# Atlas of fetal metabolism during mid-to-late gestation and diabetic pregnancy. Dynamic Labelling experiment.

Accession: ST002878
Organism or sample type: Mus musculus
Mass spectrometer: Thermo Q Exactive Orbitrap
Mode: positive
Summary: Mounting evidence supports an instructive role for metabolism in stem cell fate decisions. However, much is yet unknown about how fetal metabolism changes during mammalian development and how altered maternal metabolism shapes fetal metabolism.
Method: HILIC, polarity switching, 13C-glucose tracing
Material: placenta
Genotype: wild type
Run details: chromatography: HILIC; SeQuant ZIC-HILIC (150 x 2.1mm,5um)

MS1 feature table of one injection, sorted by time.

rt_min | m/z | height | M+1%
22.32 | 175.0002 | 4.0e3 | -
22.32 | 314.1783 | 3.5e3 | -
22.32 | 258.9663 | 3.3e3 | -
22.32 | 392.9206 | 2.8e3 | -
22.32 | 112.1162 | 2.8e3 | -
22.38 | 95.0607 | 5.5e4 | -
22.38 | 257.9670 | 2.8e4 | -
22.38 | 256.9830 | 2.6e4 | -
22.38 | 212.0809 | 1.8e4 | -
22.38 | 180.0024 | 1.3e4 | -
22.38 | 216.9531 | 8.6e3 | -
22.38 | 235.9641 | 7.6e3 | -
22.38 | 278.9405 | 6.7e3 | -
22.38 | 335.9439 | 5.5e3 | -
22.38 | 476.8364 | 5.3e3 | -
22.38 | 294.9176 | 5.1e3 | -
22.38 | 173.0166 | 4.9e3 | -
22.38 | 316.9119 | 4.5e3 | -
22.38 | 122.0028 | 3.5e3 | -
22.38 | 275.9929 | 3.4e3 | -
22.38 | 175.9973 | 3.1e3 | -
22.38 | 194.1366 | 3.1e3 | -
22.38 | 199.0959 | 3.0e3 | -
22.38 | 455.8689 | 3.0e3 | -
22.38 | 165.0908 | 2.9e3 | -
22.43 | 120.0236 | 9.6e4 | -
22.43 | 351.9365 | 4.7e4 | -
22.43 | 378.8994 | 2.6e4 | 19
22.43 | 155.9900 | 2.4e4 | -
22.43 | 156.9866 | 1.3e4 | -
22.43 | 346.9810 | 9.2e3 | -
22.43 | 234.9510 | 8.9e3 | -
22.43 | 78.0135 | 7.0e3 | -
22.43 | 88.0397 | 5.8e3 | -
22.43 | 329.9544 | 5.8e3 | -
22.43 | 454.8549 | 5.5e3 | -
22.43 | 130.0498 | 4.9e3 | -
22.43 | 269.0041 | 4.3e3 | -
22.43 | 367.9103 | 4.0e3 | -
22.43 | 159.0762 | 4.0e3 | -
22.43 | 472.8657 | 3.6e3 | -
22.43 | 160.9667 | 3.1e3 | -
22.43 | 313.9328 | 3.0e3 | -
22.43 | 87.0444 | 3.0e3 | -
22.43 | 182.0844 | 3.0e3 | -
22.43 | 516.8571 | 3.0e3 | -
22.49 | 213.0940 | 2.6e4 | -
22.49 | 121.0188 | 2.0e4 | -
22.49 | 494.8479 | 1.2e4 | -
22.49 | 260.9424 | 7.8e3 | -
22.49 | 212.0732 | 5.0e3 | -
22.49 | 275.9227 | 4.8e3 | -
22.49 | 222.9456 | 4.5e3 | -
22.49 | 299.9560 | 3.9e3 | -
22.49 | 594.8065 | 3.7e3 | -
22.49 | 415.8866 | 3.6e3 | -
22.49 | 293.9461 | 3.4e3 | -
22.49 | 352.9703 | 3.4e3 | -
22.49 | 206.0246 | 3.1e3 | -
22.49 | 149.0262 | 2.5e3 | -
22.54 | 104.0708 | 8.2e4 | -
22.54 | 199.9801 | 1.0e4 | -
22.54 | 215.1022 | 5.1e3 | -
22.54 | 264.1584 | 2.8e3 | -
22.54 | 295.1894 | 2.6e3 | -
22.60 | 145.0186 | 2.1e4 | -
22.60 | 573.8185 | 3.6e3 | -
22.60 | 240.9427 | 3.3e3 | -
22.60 | 371.0998 | 3.0e3 | -
22.60 | 493.8636 | 2.8e3 | -
22.60 | 115.9641 | 2.6e3 | -
22.71 | 154.0530 | 4.8e3 | -
22.71 | 120.0808 | 3.3e3 | -
22.76 | 165.0544 | 3.2e3 | -
22.82 | 212.0778 | 9.0e3 | -
22.82 | 690.7945 | 8.9e3 | -
22.82 | 280.1207 | 8.5e3 | -
22.82 | 99.0807 | 3.4e3 | -
22.82 | 156.0419 | 3.4e3 | -
22.88 | 146.9254 | 3.4e3 | -
22.93 | 144.9272 | 5.4e4 | -
22.93 | 234.9171 | 3.2e4 | -
22.93 | 168.9458 | 2.2e4 | -
22.93 | 212.0810 | 1.8e4 | -
22.93 | 274.9097 | 1.7e4 | -
22.93 | 144.9928 | 9.5e3 | -
22.93 | 212.1141 | 7.9e3 | -
22.98 | 136.0214 | 5.3e4 | -
22.98 | 235.0800 | 4.8e4 | -
22.98 | 212.1054 | 4.7e4 | -
22.98 | 406.2211 | 2.9e4 | -
22.98 | 151.0963 | 2.1e4 | -
22.98 | 421.1722 | 1.6e4 | -
22.98 | 335.1566 | 1.4e4 | -
22.98 | 388.2106 | 1.3e4 | -
22.98 | 143.1064 | 1.3e4 | -
22.98 | 227.1023 | 9.4e3 | -
22.98 | 296.0509 | 9.0e3 | -
23.04 | 222.1484 | 9.2e4 | -
23.04 | 318.2993 | 9.1e4 | -
23.04 | 314.3044 | 8.6e4 | -
23.04 | 212.1640 | 8.1e4 | -
23.04 | 400.2430 | 7.9e4 | 22
23.04 | 279.1584 | 7.2e4 | -
23.04 | 193.1333 | 6.7e4 | 13
23.04 | 286.2733 | 6.7e4 | -
23.04 | 278.2107 | 6.3e4 | -
23.04 | 166.0860 | 5.5e4 | -
23.04 | 175.1478 | 5.3e4 | -
23.04 | 100.0760 | 4.9e4 | -
23.04 | 319.2834 | 4.8e4 | -
23.04 | 283.1644 | 4.8e4 | -
23.04 | 258.2422 | 4.7e4 | -
23.04 | 199.1691 | 4.4e4 | -
23.04 | 200.1642 | 4.4e4 | -
23.04 | 203.1064 | 4.3e4 | -
23.04 | 177.1272 | 4.2e4 | -
23.04 | 340.3199 | 4.2e4 | -
23.04 | 233.1895 | 4.1e4 | -
23.04 | 137.0959 | 3.7e4 | -
23.04 | 153.0908 | 3.5e4 | -
23.04 | 199.1438 | 3.5e4 | -
23.04 | 259.1687 | 3.4e4 | -
23.04 | 107.0705 | 3.2e4 | -
23.04 | 111.1170 | 3.2e4 | -
23.04 | 250.1774 | 3.1e4 | -
23.04 | 415.2101 | 3.0e4 | -
23.04 | 123.1168 | 3.0e4 | -
23.04 | 135.0803 | 3.0e4 | -
23.04 | 335.1955 | 3.0e4 | -
23.04 | 177.0543 | 2.8e4 | -
23.04 | 107.0494 | 2.7e4 | -
23.04 | 163.0751 | 2.7e4 | -
23.04 | 318.9379 | 2.6e4 | -
23.04 | 107.0857 | 2.6e4 | -
23.04 | 125.0961 | 2.6e4 | -
23.04 | 151.1115 | 2.4e4 | -
23.04 | 139.1115 | 2.4e4 | -
23.04 | 297.1588 | 2.3e4 | -
23.04 | 308.1849 | 2.3e4 | -
23.04 | 195.1377 | 2.2e4 | -
23.04 | 244.9321 | 2.1e4 | -
23.04 | 261.1589 | 2.1e4 | -
23.04 | 262.2373 | 2.1e4 | -
23.04 | 248.2001 | 2.0e4 | -
23.04 | 137.1323 | 2.0e4 | -
23.04 | 121.1012 | 2.0e4 | -
23.04 | 195.1741 | 2.0e4 | -
23.04 | 243.1484 | 1.9e4 | -
23.04 | 370.2325 | 1.8e4 | -
23.04 | 221.1170 | 1.8e4 | -
23.04 | 182.1174 | 1.8e4 | -
23.04 | 240.1954 | 1.7e4 | -
23.04 | 327.0071 | 1.7e4 | -
23.04 | 209.1535 | 1.7e4 | -
23.04 | 135.1167 | 1.7e4 | -
23.04 | 169.1220 | 1.7e4 | -
23.04 | 127.1117 | 1.6e4 | -
23.04 | 183.1378 | 1.6e4 | -
23.04 | 227.2003 | 1.6e4 | -
23.04 | 329.0041 | 1.6e4 | -
23.04 | 382.8757 | 1.5e4 | -
23.04 | 229.1794 | 1.5e4 | -
23.04 | 277.1793 | 1.5e4 | -
23.04 | 81.0703 | 1.5e4 | -
23.04 | 336.1793 | 1.5e4 | -
23.04 | 153.1271 | 1.4e4 | -
23.04 | 147.1166 | 1.4e4 | -
23.04 | 249.1846 | 1.4e4 | -
23.04 | 212.1094 | 1.3e4 | -
23.04 | 238.1433 | 1.3e4 | -
23.04 | 223.1687 | 1.3e4 | -
23.04 | 278.9023 | 1.3e4 | -
23.04 | 310.2002 | 1.2e4 | -
23.04 | 291.1695 | 1.1e4 | -
23.04 | 198.1487 | 1.1e4 | -
23.04 | 244.1326 | 1.1e4 | -
23.04 | 97.1015 | 1.1e4 | -
23.04 | 156.1017 | 1.1e4 | -
23.04 | 179.1427 | 1.1e4 | -
23.04 | 93.0702 | 1.1e4 | -
23.04 | 313.9824 | 1.1e4 | -
23.04 | 184.1329 | 1.0e4 | -
23.04 | 322.9090 | 8.3e3 | -
23.04 | 185.1534 | 8.1e3 | -
23.04 | 126.0549 | 7.9e3 | -
23.04 | 215.1636 | 7.6e3 | -
23.04 | 157.0857 | 7.3e3 | -
23.04 | 240.1701 | 7.3e3 | -
23.04 | 185.1170 | 6.6e3 | -
23.04 | 163.0387 | 5.6e3 | -
23.09 | 158.1537 | 9.4e4 | -
23.09 | 280.2628 | 7.5e4 | -
23.09 | 211.1690 | 7.4e4 | -
23.09 | 238.1795 | 7.4e4 | -
23.09 | 91.0546 | 7.3e4 | -
23.09 | 193.1584 | 7.3e4 | -
23.09 | 282.2783 | 7.0e4 | -
23.09 | 117.0699 | 6.7e4 | -
23.09 | 196.1693 | 5.3e4 | -
